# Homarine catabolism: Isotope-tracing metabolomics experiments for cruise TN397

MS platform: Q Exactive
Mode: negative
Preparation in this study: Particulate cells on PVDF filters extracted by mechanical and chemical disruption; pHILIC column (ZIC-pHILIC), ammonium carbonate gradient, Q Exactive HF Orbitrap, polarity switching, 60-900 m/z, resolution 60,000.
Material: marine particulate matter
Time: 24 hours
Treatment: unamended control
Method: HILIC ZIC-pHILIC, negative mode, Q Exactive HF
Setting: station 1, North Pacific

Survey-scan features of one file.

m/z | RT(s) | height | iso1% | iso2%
96.9087 | 923 | 8.5e4 | - | -
80.0243 | 923 | 7.0e4 | - | -
97.0088 | 923 | 6.4e4 | - | -
147.0557 | 923 | 6.2e4 | - | -
137.0541 | 923 | 5.6e4 | - | -
97.9721 | 923 | 5.2e4 | - | -
237.1246 | 923 | 4.8e4 | - | -
103.9979 | 924 | 1.3e5 | - | -
166.0537 | 926 | 1.6e5 | - | -
191.0193 | 926 | 1.4e5 | - | -
203.0935 | 926 | 6.7e4 | - | -
94.9632 | 926 | 3.9e4 | - | -
176.0824 | 927 | 5.8e4 | - | -
215.0097 | 927 | 5.8e4 | - | -
132.0388 | 928 | 4.4e4 | - | -
66.0166 | 928 | 4.3e4 | - | -
99.0553 | 928 | 4.3e4 | - | -
176.0574 | 928 | 4.1e4 | - | -
336.8469 | 929 | 3.9e4 | - | -
189.0402 | 930 | 1.4e5 | - | -
214.0810 | 930 | 6.1e4 | - | -
157.0115 | 930 | 4.2e4 | - | -
111.0078 | 933 | 4.4e4 | - | -
173.0087 | 934 | 6.7e4 | - | -
161.0085 | 935 | 7.4e4 | - | -
85.0032 | 935 | 4.2e4 | - | -
117.0182 | 936 | 2.0e5 | - | -
129.0185 | 936 | 4.6e4 | - | -
61.0032 | 938 | 8.5e4 | - | -
61.0367 | 938 | 5.8e4 | - | -
96.0444 | 938 | 5.4e4 | - | -
61.0075 | 938 | 5.3e4 | - | -
213.0887 | 940 | 9.2e4 | - | -
159.0305 | 940 | 6.8e4 | - | -
169.0514 | 940 | 6.3e4 | - | -
143.0355 | 940 | 5.2e4 | - | -
185.0463 | 940 | 5.1e4 | - | -
199.0735 | 940 | 4.5e4 | - | -
164.0653 | 940 | 4.3e4 | - | -
158.0353 | 940 | 4.2e4 | - | -
94.9920 | 940 | 4.8e4 | - | -
237.1244 | 941 | 4.5e4 | - | -
92.9589 | 942 | 4.6e4 | - | -
227.0577 | 942 | 3.9e4 | - | -
61.0098 | 944 | 5.7e4 | - | -
61.0033 | 946 | 1.0e5 | - | -
196.0625 | 946 | 7.7e4 | - | -
68.0243 | 946 | 5.0e4 | - | -
238.8789 | 947 | 5.8e4 | - | -
165.0188 | 947 | 5.6e4 | - | -
176.0460 | 947 | 5.4e4 | - | -
180.0774 | 947 | 5.0e4 | - | -
209.0089 | 947 | 4.9e4 | - | -
96.0193 | 947 | 4.2e4 | - | -
176.9321 | 948 | 9.4e4 | - | -
210.9081 | 948 | 7.9e4 | - | -
84.0444 | 948 | 7.1e4 | - | -
240.8709 | 948 | 6.5e4 | - | -
119.0354 | 948 | 6.3e4 | - | -
147.0557 | 948 | 5.8e4 | - | -
125.0711 | 948 | 5.5e4 | - | -
135.0384 | 948 | 4.5e4 | - | -
211.0737 | 949 | 5.2e4 | - | -
146.0462 | 949 | 4.2e4 | - | -
66.0166 | 949 | 4.1e4 | - | -
76.9869 | 950 | 4.5e5 | - | -
126.0187 | 950 | 5.0e4 | - | -
137.0712 | 950 | 4.7e4 | - | -
61.0431 | 950 | 4.6e4 | - | -
143.0706 | 950 | 4.5e4 | - | -
107.0369 | 951 | 1.1e5 | - | -
201.0780 | 951 | 9.4e4 | - | -
110.0237 | 951 | 9.2e4 | - | -
158.0354 | 951 | 7.1e4 | - | -
203.0936 | 951 | 6.3e4 | - | -
188.0937 | 951 | 6.3e4 | - | -
213.0890 | 951 | 6.0e4 | - | -
170.0467 | 951 | 5.8e4 | - | -
162.0303 | 951 | 5.4e4 | - | -
132.0387 | 951 | 4.4e4 | - | -
144.0195 | 951 | 4.2e4 | - | -
155.0454 | 951 | 4.0e4 | - | -
96.0444 | 952 | 5.7e4 | - | -
99.0553 | 952 | 4.9e4 | - | -
133.0592 | 954 | 1.1e5 | - | -
115.0059 | 954 | 4.7e4 | - | -
155.0357 | 955 | 7.9e4 | - | -
149.0349 | 955 | 6.0e4 | - | -
177.0412 | 955 | 5.5e4 | - | -
190.0619 | 955 | 5.4e4 | - | -
219.0885 | 955 | 4.8e4 | - | -
116.9276 | 956 | 2.6e5 | - | -
134.0545 | 956 | 4.1e4 | - | -
237.8712 | 957 | 4.2e4 | - | -
94.9632 | 957 | 4.0e4 | - | -
117.0199 | 958 | 9.3e4 | - | -
61.0268 | 958 | 7.6e4 | - | -
93.0277 | 958 | 6.1e4 | - | -
199.0621 | 958 | 5.7e4 | - | -
214.0810 | 958 | 5.5e4 | - | -
238.8701 | 958 | 5.4e4 | - | -
85.0032 | 958 | 4.4e4 | - | -
118.0036 | 958 | 4.4e4 | - | -
80.0107 | 958 | 3.9e4 | - | -
99.0077 | 958 | 3.9e4 | - | -
93.0003 | 959 | 4.7e4 | - | -
88.0393 | 959 | 4.2e4 | - | -
176.0574 | 959 | 4.2e4 | - | -
164.0653 | 962 | 4.3e4 | - | -
116.9275 | 963 | 3.9e5 | - | -
61.0358 | 964 | 8.8e4 | - | -
68.0243 | 965 | 4.1e4 | - | -
61.0270 | 966 | 7.5e4 | - | -
61.0431 | 966 | 4.5e4 | - | -
194.9304 | 966 | 9.4e4 | - | -
227.0701 | 966 | 4.3e4 | - | -
114.0551 | 967 | 4.3e4 | - | -
61.0018 | 968 | 1.3e5 | - | -
61.0270 | 972 | 7.3e4 | - | -
112.0506 | 972 | 4.1e4 | - | -
61.0028 | 973 | 1.4e5 | - | -
143.1069 | 974 | 1.2e5 | - | -
139.0616 | 975 | 4.0e4 | - | -
149.9620 | 976 | 4.0e4 | - | -
213.0891 | 977 | 6.7e4 | - | -
119.0479 | 977 | 4.0e4 | - | -
118.0037 | 978 | 4.5e4 | - | -
136.8909 | 978 | 4.3e4 | - | -
230.1048 | 978 | 4.1e4 | - | -
76.9869 | 979 | 4.6e5 | - | -
215.0097 | 979 | 4.2e4 | - | -
61.0174 | 981 | 4.5e5 | - | -
122.0715 | 981 | 5.4e4 | - | -
93.0196 | 981 | 5.4e4 | - | -
211.0735 | 981 | 4.9e4 | - | -
159.0304 | 981 | 4.8e4 | - | -
155.0456 | 981 | 4.1e4 | - | -
150.9587 | 982 | 4.3e4 | - | -
61.0269 | 983 | 6.6e4 | - | -
98.9729 | 984 | 4.4e4 | - | -
132.9834 | 986 | 3.0e5 | - | -
237.1245 | 986 | 4.9e4 | - | -
94.9632 | 987 | 5.2e4 | - | -
107.0369 | 988 | 6.6e4 | - | -
61.0087 | 988 | 4.0e4 | - | -
68.0243 | 990 | 8.1e4 | - | -
128.0093 | 990 | 7.4e4 | - | -
172.9574 | 990 | 6.1e4 | - | -
210.0593 | 991 | 1.3e5 | - | -
93.0196 | 991 | 8.9e4 | - | -
117.0184 | 991 | 8.1e4 | - | -
192.9721 | 992 | 4.9e4 | - | -
92.0495 | 993 | 1.2e5 | - | -
222.9298 | 995 | 5.1e4 | - | -
92.0260 | 995 | 4.9e4 | - | -
191.9752 | 995 | 4.6e4 | - | -
122.0350 | 996 | 4.5e5 | - | -
95.0240 | 996 | 4.4e5 | - | -
61.0021 | 996 | 1.5e5 | - | -
132.0387 | 996 | 5.0e4 | - | -
208.9498 | 996 | 4.9e4 | - | -
82.9599 | 997 | 6.6e4 | - | -
99.9247 | 997 | 4.9e4 | - | -
147.0305 | 998 | 9.8e4 | - | -
112.0142 | 998 | 8.3e4 | - | -
135.0192 | 998 | 7.2e4 | - | -
171.1385 | 998 | 4.8e4 | - | -
224.0942 | 998 | 4.3e4 | - | -
127.0141 | 998 | 4.1e4 | - | -
177.0412 | 999 | 6.3e4 | - | -
168.0773 | 999 | 5.0e4 | - | -
172.0703 | 999 | 4.2e4 | - | -
160.0510 | 1000 | 2.0e5 | - | -
184.0625 | 1000 | 1.3e5 | - | -
135.0304 | 1000 | 1.2e5 | - | -
193.0728 | 1000 | 1.2e5 | - | -
164.0823 | 1000 | 1.1e5 | - | -
117.9277 | 1000 | 1.0e5 | - | -
225.0893 | 1000 | 9.5e4 | - | -
196.0625 | 1000 | 8.9e4 | - | -
203.0935 | 1000 | 7.8e4 | - | -
176.0460 | 1000 | 6.7e4 | - | -
93.0003 | 1000 | 4.7e4 | - | -
103.0291 | 1000 | 4.3e4 | - | -
135.0555 | 1001 | 1.6e5 | - | -
216.0890 | 1001 | 1.2e5 | - | -
154.0615 | 1001 | 9.0e4 | - | -
214.0806 | 1001 | 8.8e4 | - | -
165.0410 | 1001 | 6.8e4 | - | -
61.0431 | 1001 | 5.7e4 | - | -
229.0845 | 1001 | 4.9e4 | - | -
174.0780 | 1002 | 8.1e4 | - | -
272.9248 | 1002 | 5.8e4 | - | -
180.9576 | 1002 | 5.2e4 | - | -
66.0166 | 1002 | 4.9e4 | - | -
150.9588 | 1002 | 4.8e4 | - | -
161.0826 | 1003 | 1.2e5 | - | -
61.9982 | 1003 | 1.2e5 | - | -
119.0354 | 1003 | 6.8e4 | - | -
180.0774 | 1003 | 5.9e4 | - | -
